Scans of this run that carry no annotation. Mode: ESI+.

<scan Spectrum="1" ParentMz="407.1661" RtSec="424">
<masses>84.078 112.069 264.141 287.106 371.135 371.149</masses>
<heights>33 100 33 33 67 33</heights>
</scan>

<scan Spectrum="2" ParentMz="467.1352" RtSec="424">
<masses>302.958 347.100 437.112 437.132 467.131</masses>
<heights>33 33 67 33 100</heights>
</scan>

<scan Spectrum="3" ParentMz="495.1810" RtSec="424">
<masses>123.050 221.055 238.077 243.092 275.056 275.080 358.111 358.122 375.125 495.174</masses>
<heights>6 6 6 6 6 6 17 28 6 100</heights>
</scan>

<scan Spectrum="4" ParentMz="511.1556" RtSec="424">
<masses>70.069 374.094 374.124 511.152</masses>
<heights>40 40 20 100</heights>
</scan>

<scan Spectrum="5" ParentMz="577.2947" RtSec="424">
<masses>351.201 501.303 504.117 577.298</masses>
<heights>16 8 8 100</heights>
</scan>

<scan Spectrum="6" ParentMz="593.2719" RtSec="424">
<masses>213.113 367.166 464.110 577.298</masses>
<heights>100 100 100 100</heights>
</scan>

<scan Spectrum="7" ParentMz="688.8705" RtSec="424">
<masses>503.300 518.984 688.879</masses>
<heights>33 33 100</heights>
</scan>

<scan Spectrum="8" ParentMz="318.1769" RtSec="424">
<masses>60.055 70.063 95.056 124.932 130.054 130.084 172.106 189.130 242.094 255.123</masses>
<heights>20 100 20 40 40 60 60 40 40 40</heights>
</scan>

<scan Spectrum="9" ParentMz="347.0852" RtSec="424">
<masses>215.060</masses>
<heights>100</heights>
</scan>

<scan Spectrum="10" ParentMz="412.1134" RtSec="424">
<masses>72.076 101.063 104.098 104.107 136.054 166.049 184.070 244.098 258.108 262.126</masses>
<heights>20 20 60 100 20 20 40 20 60 20</heights>
</scan>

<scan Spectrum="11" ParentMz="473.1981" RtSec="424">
<masses>70.064 126.052 252.102 253.091 253.104 270.108 270.124 353.160</masses>
<heights>50 50 50 100 50 100 50 50</heights>
</scan>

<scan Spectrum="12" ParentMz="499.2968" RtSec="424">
<masses>207.068 308.167 482.266 499.300</masses>
<heights>20 20 20 100</heights>
</scan>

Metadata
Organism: Homo sapiens
Acquired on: ABI Sciex 6600 TripleTOF
Strain: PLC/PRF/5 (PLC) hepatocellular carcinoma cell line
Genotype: circLARP2 knockout
Material: Cultured cells
Sample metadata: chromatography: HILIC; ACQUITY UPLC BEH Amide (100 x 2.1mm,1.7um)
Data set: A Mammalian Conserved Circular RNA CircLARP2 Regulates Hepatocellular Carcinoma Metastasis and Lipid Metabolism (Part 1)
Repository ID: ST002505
